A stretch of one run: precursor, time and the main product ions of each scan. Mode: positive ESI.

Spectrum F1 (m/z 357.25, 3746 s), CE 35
MZ=311.244|INT=4.2
MZ=315.941|INT=9.9
MZ=321.328|INT=7.3
MZ=339.303|INT=100.0

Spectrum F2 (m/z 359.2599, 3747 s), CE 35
MZ=219.107|INT=23.0
MZ=221.174|INT=14.1
MZ=249.102|INT=30.9
MZ=265.262|INT=14.6
MZ=271.182|INT=12.8
MZ=282.915|INT=21.8
MZ=289.233|INT=37.7
MZ=311.032|INT=17.8
MZ=316.205|INT=14.9
MZ=319.210|INT=15.9
MZ=324.343|INT=30.6
MZ=324.967|INT=67.2
MZ=342.122|INT=100.0
MZ=343.019|INT=52.1

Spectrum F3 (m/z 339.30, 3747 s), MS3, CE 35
MZ=161.114|INT=4.9
MZ=173.168|INT=6.7
MZ=245.314|INT=16.0
MZ=248.859|INT=4.4
MZ=303.498|INT=4.7
MZ=321.347|INT=100.0

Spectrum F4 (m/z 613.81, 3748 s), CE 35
MZ=270.973|INT=40.2
MZ=302.960|INT=21.4
MZ=427.154|INT=45.5
MZ=445.098|INT=25.1
MZ=454.770|INT=65.2
MZ=498.309|INT=27.8
MZ=539.122|INT=39.2
MZ=548.796|INT=100.0
MZ=565.429|INT=26.7
MZ=569.457|INT=53.4
MZ=573.691|INT=41.9
MZ=574.643|INT=56.9
MZ=595.257|INT=70.7
MZ=595.880|INT=22.7

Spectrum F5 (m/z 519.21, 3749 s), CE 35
MZ=312.179|INT=17.9
MZ=332.083|INT=56.8
MZ=387.890|INT=31.8
MZ=390.419|INT=17.3
MZ=400.396|INT=17.3
MZ=417.058|INT=30.6
MZ=417.970|INT=67.0
MZ=441.395|INT=14.9
MZ=464.660|INT=17.0
MZ=469.192|INT=16.0
MZ=478.667|INT=90.1
MZ=500.721|INT=100.0
MZ=502.074|INT=16.7
MZ=503.249|INT=61.2

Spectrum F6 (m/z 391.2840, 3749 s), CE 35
MZ=133.004|INT=15.0
MZ=149.005|INT=100.0
MZ=150.044|INT=47.9
MZ=196.184|INT=13.5
MZ=261.145|INT=42.7
MZ=278.936|INT=66.1
MZ=279.864|INT=34.7
MZ=303.977|INT=26.0
MZ=320.291|INT=15.9
MZ=325.280|INT=14.4
MZ=343.091|INT=36.6
MZ=357.014|INT=28.6
MZ=374.364|INT=56.7
MZ=375.101|INT=35.2

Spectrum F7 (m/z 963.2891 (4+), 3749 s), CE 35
MZ=919.663|INT=5.7
MZ=934.124|INT=4.6
MZ=1137.406|INT=5.9
MZ=1207.321|INT=14.1
MZ=1962.179|INT=4.6
MZ=1981.537|INT=11.9
MZ=1990.706|INT=6.5
MZ=1997.027|INT=5.3
MZ=1997.763|INT=100.0

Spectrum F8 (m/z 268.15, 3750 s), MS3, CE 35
MZ=212.038|INT=100.0
MZ=252.205|INT=6.1

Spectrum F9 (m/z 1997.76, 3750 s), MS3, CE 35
MZ=1832.449|INT=5.3
MZ=1881.847|INT=6.0
MZ=1946.287|INT=5.3
MZ=1948.195|INT=4.4
MZ=1966.280|INT=10.1
MZ=1984.086|INT=100.0
MZ=1986.123|INT=6.1
MZ=1988.729|INT=4.3
MZ=1989.990|INT=6.1
MZ=1990.912|INT=5.8
MZ=1991.610|INT=32.5
MZ=1992.846|INT=33.7
MZ=1995.828|INT=5.4

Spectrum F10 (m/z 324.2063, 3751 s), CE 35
MZ=268.197|INT=100.0

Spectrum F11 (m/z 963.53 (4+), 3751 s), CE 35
MZ=934.019|INT=56.5
MZ=1037.059|INT=69.2
MZ=1137.184|INT=39.1
MZ=1207.340|INT=79.9
MZ=1869.320|INT=41.2
MZ=1935.973|INT=24.3
MZ=1945.104|INT=27.6
MZ=1947.774|INT=93.8
MZ=1974.583|INT=100.0
MZ=1978.442|INT=41.1
MZ=1981.470|INT=44.0
MZ=1985.432|INT=33.4
MZ=1986.502|INT=60.6
MZ=1988.385|INT=28.9

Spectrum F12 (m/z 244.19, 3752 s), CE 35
MZ=226.127|INT=100.0

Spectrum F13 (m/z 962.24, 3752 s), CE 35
MZ=323.323|INT=4.7
MZ=578.215|INT=10.6
MZ=729.781|INT=12.8
MZ=879.757|INT=10.3
MZ=943.100|INT=100.0
MZ=944.062|INT=25.7

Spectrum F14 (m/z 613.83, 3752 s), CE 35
MZ=355.208|INT=45.9
MZ=467.322|INT=30.1
MZ=505.956|INT=75.8
MZ=534.865|INT=80.3
MZ=536.810|INT=29.8
MZ=540.968|INT=50.7
MZ=544.681|INT=39.2
MZ=551.569|INT=34.6
MZ=552.684|INT=39.3
MZ=565.434|INT=38.0
MZ=567.207|INT=71.0
MZ=576.801|INT=53.2
MZ=580.976|INT=29.1
MZ=596.530|INT=100.0

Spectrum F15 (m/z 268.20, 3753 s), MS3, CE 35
MZ=212.131|INT=100.0
MZ=252.274|INT=4.5

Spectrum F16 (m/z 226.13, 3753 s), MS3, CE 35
MZ=180.107|INT=4.1
MZ=208.051|INT=100.0

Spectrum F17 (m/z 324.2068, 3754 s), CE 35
MZ=268.139|INT=100.0

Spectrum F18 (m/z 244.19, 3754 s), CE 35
MZ=226.141|INT=100.0

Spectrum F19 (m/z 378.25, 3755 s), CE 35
MZ=136.918|INT=17.4
MZ=144.890|INT=26.9
MZ=147.140|INT=10.3
MZ=163.139|INT=10.4
MZ=165.003|INT=21.7
MZ=175.048|INT=9.0
MZ=262.844|INT=17.4
MZ=284.750|INT=9.4
MZ=332.962|INT=18.9
MZ=342.107|INT=22.4
MZ=343.131|INT=55.1
MZ=347.126|INT=9.5
MZ=360.103|INT=88.2
MZ=361.127|INT=100.0

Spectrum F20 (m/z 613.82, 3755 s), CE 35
MZ=406.665|INT=60.2
MZ=467.481|INT=44.5
MZ=479.391|INT=91.2
MZ=510.428|INT=40.9
MZ=536.217|INT=27.1
MZ=555.099|INT=50.1
MZ=566.945|INT=53.6
MZ=575.354|INT=72.1
MZ=577.034|INT=37.1
MZ=577.683|INT=47.0
MZ=591.834|INT=73.5
MZ=594.993|INT=68.7
MZ=596.102|INT=100.0
MZ=609.004|INT=42.8

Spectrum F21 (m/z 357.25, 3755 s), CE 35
MZ=311.157|INT=5.5
MZ=315.705|INT=5.4
MZ=321.150|INT=12.7
MZ=339.224|INT=100.0

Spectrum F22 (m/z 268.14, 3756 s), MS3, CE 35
MZ=212.035|INT=100.0
MZ=252.171|INT=6.5

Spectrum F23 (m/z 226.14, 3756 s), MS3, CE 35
MZ=208.136|INT=100.0

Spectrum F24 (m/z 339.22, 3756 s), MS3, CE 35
MZ=183.189|INT=23.5
MZ=193.332|INT=5.6
MZ=255.151|INT=18.4
MZ=321.456|INT=100.0

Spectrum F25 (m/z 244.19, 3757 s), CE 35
MZ=226.097|INT=100.0

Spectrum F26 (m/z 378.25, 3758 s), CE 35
MZ=126.978|INT=15.6
MZ=132.853|INT=47.8
MZ=143.179|INT=14.5
MZ=149.008|INT=15.2
MZ=155.065|INT=25.3
MZ=225.284|INT=34.0
MZ=288.801|INT=16.6
MZ=311.068|INT=20.6
MZ=328.904|INT=20.6
MZ=342.814|INT=59.1
MZ=346.999|INT=17.3
MZ=360.147|INT=89.5
MZ=361.048|INT=100.0
MZ=369.098|INT=37.6

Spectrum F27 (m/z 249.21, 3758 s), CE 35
MZ=116.918|INT=9.2
MZ=173.029|INT=100.0
MZ=174.990|INT=14.3
MZ=230.995|INT=21.9

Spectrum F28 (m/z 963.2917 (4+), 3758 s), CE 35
MZ=1207.192|INT=33.3
MZ=1859.526|INT=29.2
MZ=1916.510|INT=46.4
MZ=1943.525|INT=30.4
MZ=1950.745|INT=29.8
MZ=1956.689|INT=44.9
MZ=1979.365|INT=29.1
MZ=1981.272|INT=66.9
MZ=1985.048|INT=26.0
MZ=1985.710|INT=27.8
MZ=1988.965|INT=100.0
MZ=1993.260|INT=49.3
MZ=1993.897|INT=33.3
MZ=1999.457|INT=29.6

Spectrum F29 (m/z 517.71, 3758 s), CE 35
MZ=227.260|INT=33.5
MZ=293.058|INT=37.8
MZ=357.148|INT=78.0
MZ=365.947|INT=56.8
MZ=378.874|INT=27.3
MZ=401.338|INT=35.6
MZ=450.293|INT=41.3
MZ=474.339|INT=51.8
MZ=481.351|INT=51.0
MZ=482.093|INT=92.9
MZ=499.226|INT=45.2
MZ=499.924|INT=79.8
MZ=500.613|INT=100.0
MZ=509.214|INT=41.3

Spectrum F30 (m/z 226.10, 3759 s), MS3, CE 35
MZ=208.069|INT=100.0

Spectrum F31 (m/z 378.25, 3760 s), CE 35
MZ=126.974|INT=10.1
MZ=144.918|INT=26.3
MZ=149.073|INT=13.4
MZ=151.176|INT=15.3
MZ=154.990|INT=8.7
MZ=165.170|INT=15.8
MZ=169.034|INT=15.1
MZ=235.291|INT=8.5
MZ=311.086|INT=9.4
MZ=329.235|INT=14.8
MZ=343.012|INT=72.6
MZ=360.354|INT=100.0
MZ=361.227|INT=64.0
MZ=370.287|INT=20.4

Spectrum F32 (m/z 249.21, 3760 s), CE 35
MZ=114.885|INT=25.2
MZ=117.112|INT=6.1
MZ=172.955|INT=100.0
MZ=175.091|INT=7.3
MZ=231.101|INT=4.3

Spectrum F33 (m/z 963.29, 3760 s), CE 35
MZ=364.316|INT=57.2
MZ=539.586|INT=100.0
MZ=547.875|INT=24.9
MZ=576.483|INT=89.3
MZ=633.193|INT=32.5
MZ=711.483|INT=46.0
MZ=740.876|INT=36.3
MZ=742.563|INT=61.8
MZ=827.092|INT=20.9
MZ=863.030|INT=81.0
MZ=900.436|INT=52.0
MZ=926.609|INT=62.3
MZ=927.457|INT=62.1
MZ=934.282|INT=85.6

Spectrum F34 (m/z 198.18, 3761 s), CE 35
MZ=80.974|INT=28.9
MZ=82.990|INT=63.0
MZ=93.025|INT=37.4
MZ=95.007|INT=26.7
MZ=96.932|INT=95.0
MZ=100.139|INT=36.6
MZ=106.919|INT=100.0
MZ=113.930|INT=33.6
MZ=121.002|INT=94.9
MZ=138.074|INT=35.3
MZ=163.162|INT=50.9
MZ=169.865|INT=23.4
MZ=179.972|INT=51.6
MZ=181.054|INT=45.7

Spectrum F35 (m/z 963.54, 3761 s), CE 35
MZ=332.677|INT=16.2
MZ=355.312|INT=15.9
MZ=489.160|INT=12.6
MZ=550.423|INT=10.7
MZ=742.302|INT=24.5
MZ=743.512|INT=17.1
MZ=853.341|INT=41.0
MZ=862.775|INT=38.4
MZ=869.692|INT=32.3
MZ=900.312|INT=25.2
MZ=905.848|INT=57.1
MZ=919.287|INT=64.6
MZ=920.156|INT=45.3
MZ=934.113|INT=100.0

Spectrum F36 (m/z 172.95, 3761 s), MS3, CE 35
MZ=58.746|INT=8.9
MZ=114.769|INT=100.0
MZ=116.914|INT=93.8

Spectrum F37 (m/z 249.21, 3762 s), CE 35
MZ=114.925|INT=23.4
MZ=116.950|INT=12.4
MZ=172.985|INT=100.0
MZ=193.138|INT=7.9
MZ=230.961|INT=14.9

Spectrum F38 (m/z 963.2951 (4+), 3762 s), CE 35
MZ=1867.798|INT=8.2
MZ=1899.107|INT=24.6
MZ=1910.413|INT=14.4
MZ=1945.932|INT=64.0
MZ=1953.281|INT=9.0
MZ=1961.063|INT=100.0
MZ=1966.003|INT=19.4
MZ=1967.850|INT=69.2
MZ=1977.255|INT=14.1
MZ=1982.177|INT=55.3
MZ=1987.840|INT=15.1
MZ=1989.967|INT=8.6
MZ=1990.842|INT=75.0
MZ=1998.765|INT=17.9

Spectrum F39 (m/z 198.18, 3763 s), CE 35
MZ=81.028|INT=29.1
MZ=83.010|INT=78.7
MZ=93.097|INT=25.3
MZ=96.986|INT=100.0
MZ=107.101|INT=50.2
MZ=110.997|INT=44.6
MZ=114.096|INT=34.8
MZ=121.007|INT=64.9
MZ=124.995|INT=29.9
MZ=127.953|INT=41.9
MZ=134.974|INT=26.8
MZ=163.042|INT=61.2
MZ=180.085|INT=73.3
MZ=181.177|INT=60.2

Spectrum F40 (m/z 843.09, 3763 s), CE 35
MZ=270.336|INT=42.6
MZ=396.210|INT=52.2
MZ=686.988|INT=22.4
MZ=696.091|INT=86.7
MZ=720.272|INT=39.7
MZ=805.346|INT=63.5
MZ=814.669|INT=89.3
MZ=824.226|INT=100.0
MZ=825.463|INT=20.3

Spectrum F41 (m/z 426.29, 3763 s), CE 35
MZ=149.107|INT=37.6
MZ=185.155|INT=16.9
MZ=225.180|INT=34.3
MZ=237.212|INT=10.4
MZ=257.025|INT=10.7
MZ=264.005|INT=27.3
MZ=299.074|INT=16.9
MZ=300.074|INT=19.5
MZ=381.811|INT=14.3
MZ=389.898|INT=18.2
MZ=391.339|INT=27.6
MZ=400.983|INT=13.1
MZ=408.108|INT=100.0
MZ=409.359|INT=15.6

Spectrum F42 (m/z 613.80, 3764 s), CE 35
MZ=182.131|INT=17.7
MZ=289.079|INT=19.6
MZ=327.053|INT=20.3
MZ=383.390|INT=39.2
MZ=495.182|INT=16.5
MZ=511.739|INT=21.6
MZ=518.095|INT=81.7
MZ=538.670|INT=25.6
MZ=546.212|INT=20.1
MZ=577.502|INT=60.8
MZ=586.057|INT=16.7
MZ=592.419|INT=44.7
MZ=595.155|INT=100.0
MZ=596.599|INT=18.6

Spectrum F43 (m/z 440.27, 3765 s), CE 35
MZ=156.869|INT=20.8
MZ=159.040|INT=25.5
MZ=185.076|INT=26.0
MZ=233.052|INT=14.6
MZ=290.156|INT=14.0
MZ=328.277|INT=12.1
MZ=333.311|INT=24.5
MZ=383.144|INT=22.1
MZ=387.354|INT=45.1
MZ=394.212|INT=23.7
MZ=398.758|INT=15.6
MZ=409.174|INT=32.7
MZ=422.231|INT=100.0
MZ=431.375|INT=43.5

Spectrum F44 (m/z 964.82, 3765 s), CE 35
MZ=512.746|INT=12.1
MZ=548.530|INT=11.9
MZ=731.639|INT=40.1
MZ=745.334|INT=10.5
MZ=797.679|INT=21.4
MZ=856.035|INT=42.5
MZ=892.636|INT=15.5
MZ=901.613|INT=51.7
MZ=920.372|INT=100.0
MZ=923.318|INT=11.5
MZ=927.042|INT=35.7
MZ=927.871|INT=34.2
MZ=935.043|INT=94.9
MZ=946.758|INT=7.3

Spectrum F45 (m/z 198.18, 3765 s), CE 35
MZ=80.952|INT=34.2
MZ=83.001|INT=100.0
MZ=93.029|INT=29.4
MZ=94.975|INT=56.5
MZ=96.962|INT=74.6
MZ=107.002|INT=51.5
MZ=111.053|INT=60.3
MZ=113.979|INT=20.4
MZ=121.073|INT=60.2
MZ=124.048|INT=22.4
MZ=125.074|INT=20.2
MZ=163.065|INT=87.0
MZ=180.035|INT=62.8
MZ=181.112|INT=50.7

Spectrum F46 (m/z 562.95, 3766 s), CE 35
MZ=175.101|INT=30.7
MZ=212.149|INT=69.5
MZ=245.018|INT=44.0
MZ=331.270|INT=32.2
MZ=392.004|INT=50.6
MZ=417.290|INT=93.1
MZ=504.077|INT=36.6
MZ=517.296|INT=39.9
MZ=517.972|INT=38.6
MZ=519.617|INT=71.0
MZ=521.984|INT=54.7
MZ=539.183|INT=71.1
MZ=544.267|INT=100.0
MZ=545.573|INT=41.0

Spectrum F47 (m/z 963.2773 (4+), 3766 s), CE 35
MZ=933.956|INT=20.2
MZ=1036.959|INT=15.9
MZ=1137.229|INT=25.0
MZ=1207.404|INT=29.4
MZ=1349.891|INT=13.4
MZ=1879.800|INT=58.1
MZ=1900.953|INT=11.6
MZ=1939.464|INT=18.2
MZ=1946.578|INT=100.0
MZ=1987.066|INT=19.1
MZ=1987.768|INT=16.8
MZ=1994.342|INT=44.3
MZ=1995.411|INT=60.2
MZ=1999.280|INT=32.4

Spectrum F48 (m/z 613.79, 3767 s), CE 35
MZ=210.118|INT=15.8
MZ=266.964|INT=16.8
MZ=333.877|INT=19.2
MZ=396.203|INT=13.5
MZ=411.440|INT=11.1
MZ=415.343|INT=20.8
MZ=539.279|INT=25.9
MZ=559.083|INT=14.6
MZ=567.239|INT=23.4
MZ=572.743|INT=22.6
MZ=574.006|INT=17.0
MZ=577.826|INT=44.0
MZ=595.093|INT=100.0
MZ=596.014|INT=54.8

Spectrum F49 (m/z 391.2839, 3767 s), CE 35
MZ=149.014|INT=78.7
MZ=149.998|INT=22.6
MZ=166.949|INT=32.3
MZ=248.903|INT=20.3
MZ=260.916|INT=100.0
MZ=261.828|INT=26.8
MZ=279.015|INT=51.1
MZ=279.965|INT=44.9
MZ=304.288|INT=19.1
MZ=342.113|INT=21.6
MZ=343.156|INT=78.8
MZ=356.327|INT=34.8
MZ=356.972|INT=26.0
MZ=374.356|INT=63.1

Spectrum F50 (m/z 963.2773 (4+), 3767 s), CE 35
MZ=905.635|INT=11.2
MZ=1036.812|INT=11.9
MZ=1137.107|INT=14.4
MZ=1207.054|INT=9.1
MZ=1894.893|INT=61.7
MZ=1930.347|INT=11.6
MZ=1946.770|INT=15.4
MZ=1952.325|INT=12.8
MZ=1957.981|INT=12.6
MZ=1966.613|INT=26.5
MZ=1981.597|INT=28.7
MZ=1985.619|INT=13.9
MZ=1995.231|INT=100.0
MZ=1998.007|INT=9.6

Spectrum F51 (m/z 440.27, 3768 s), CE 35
MZ=301.094|INT=29.5
MZ=314.014|INT=25.9
MZ=342.324|INT=27.1
MZ=351.340|INT=32.0
MZ=353.251|INT=100.0
MZ=371.306|INT=26.8
MZ=381.066|INT=59.3
MZ=382.363|INT=24.4
MZ=384.093|INT=24.3
MZ=386.798|INT=75.3
MZ=390.982|INT=21.2
MZ=399.056|INT=26.6
MZ=404.656|INT=60.9
MZ=422.330|INT=87.3

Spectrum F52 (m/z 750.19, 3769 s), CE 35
MZ=387.146|INT=26.5
MZ=422.858|INT=35.3
MZ=513.504|INT=21.3
MZ=562.627|INT=68.4
MZ=588.433|INT=34.2
MZ=592.337|INT=30.3
MZ=636.609|INT=27.8
MZ=659.212|INT=33.2
MZ=670.134|INT=100.0
MZ=708.825|INT=28.3
MZ=722.296|INT=26.2
MZ=726.413|INT=24.0
MZ=731.676|INT=26.2
MZ=741.641|INT=51.9

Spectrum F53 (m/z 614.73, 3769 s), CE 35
MZ=244.300|INT=22.6
MZ=256.923|INT=26.1
MZ=410.368|INT=23.3
MZ=443.065|INT=12.0
MZ=486.484|INT=12.5
MZ=487.240|INT=10.5
MZ=556.050|INT=21.3
MZ=568.049|INT=29.3
MZ=573.144|INT=29.6
MZ=577.372|INT=44.0
MZ=579.380|INT=27.5
MZ=587.161|INT=22.6
MZ=596.365|INT=100.0
MZ=597.000|INT=40.8

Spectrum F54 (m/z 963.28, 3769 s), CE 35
MZ=381.859|INT=7.5
MZ=548.156|INT=22.3
MZ=615.821|INT=8.9
MZ=688.271|INT=8.0
MZ=782.893|INT=12.9
MZ=833.520|INT=29.0
MZ=898.985|INT=11.7
MZ=900.308|INT=100.0
MZ=918.522|INT=9.3
MZ=919.557|INT=28.5
MZ=928.603|INT=13.3
MZ=930.678|INT=10.2
MZ=934.292|INT=13.5
MZ=947.758|INT=5.5

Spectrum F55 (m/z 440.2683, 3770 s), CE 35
MZ=138.969|INT=21.4
MZ=345.315|INT=14.6
MZ=352.381|INT=25.7
MZ=353.418|INT=33.0
MZ=357.133|INT=20.6
MZ=365.670|INT=14.5
MZ=368.981|INT=14.3
MZ=382.184|INT=29.1
MZ=387.120|INT=28.9
MZ=399.180|INT=18.9
MZ=404.061|INT=15.6
MZ=416.336|INT=24.3
MZ=422.001|INT=100.0
MZ=422.941|INT=12.3

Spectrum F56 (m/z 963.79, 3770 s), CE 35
MZ=632.778|INT=9.0
MZ=706.349|INT=7.1
MZ=742.299|INT=9.7
MZ=811.088|INT=14.9
MZ=829.890|INT=6.9
MZ=853.174|INT=8.4
MZ=867.294|INT=8.6
MZ=877.154|INT=9.3
MZ=898.884|INT=17.4
MZ=900.686|INT=11.7
MZ=919.974|INT=18.0
MZ=927.470|INT=17.3
MZ=934.020|INT=100.0
MZ=947.960|INT=11.7

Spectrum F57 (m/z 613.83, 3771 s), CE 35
MZ=339.201|INT=51.6
MZ=378.225|INT=96.4
MZ=426.279|INT=100.0
MZ=451.487|INT=18.1
MZ=453.175|INT=41.4
MZ=463.549|INT=60.3
MZ=483.544|INT=90.8
MZ=524.359|INT=16.0
MZ=527.310|INT=34.9
MZ=561.037|INT=13.2
MZ=567.632|INT=14.5
MZ=597.559|INT=7.8

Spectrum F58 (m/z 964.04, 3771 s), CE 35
MZ=461.536|INT=10.8
MZ=548.396|INT=12.1
MZ=797.078|INT=16.4
MZ=801.201|INT=27.4
MZ=881.529|INT=19.7
MZ=891.983|INT=13.0
MZ=898.758|INT=15.0
MZ=900.508|INT=20.0
MZ=912.332|INT=18.8
MZ=919.460|INT=75.3
MZ=920.177|INT=34.2
MZ=934.157|INT=100.0
MZ=934.808|INT=11.7
MZ=951.153|INT=14.2

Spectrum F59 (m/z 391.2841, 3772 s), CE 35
MZ=148.986|INT=100.0
MZ=149.882|INT=25.9
MZ=166.885|INT=23.3
MZ=167.893|INT=21.5
MZ=261.077|INT=87.2
MZ=261.789|INT=21.0
MZ=279.191|INT=21.6
MZ=279.981|INT=44.2
MZ=329.200|INT=14.6
MZ=343.245|INT=62.0
MZ=374.138|INT=71.5
MZ=375.128|INT=64.7
MZ=380.983|INT=22.0
MZ=383.459|INT=16.1

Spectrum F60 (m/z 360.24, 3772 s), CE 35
MZ=182.869|INT=16.1
MZ=197.149|INT=18.6
MZ=225.148|INT=15.5
MZ=237.118|INT=14.5
MZ=251.180|INT=33.5
MZ=271.235|INT=37.8
MZ=283.282|INT=15.2
MZ=289.296|INT=21.9
MZ=307.092|INT=22.5
MZ=311.125|INT=56.1
MZ=325.199|INT=32.3
MZ=341.386|INT=22.5
MZ=342.251|INT=57.3
MZ=342.990|INT=100.0

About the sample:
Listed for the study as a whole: food metagenome, blank sample
Mass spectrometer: LTQ-FT (Thermo Fisher Scientific)
Sample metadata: food: Yogurt; organism: food metagenome
Study: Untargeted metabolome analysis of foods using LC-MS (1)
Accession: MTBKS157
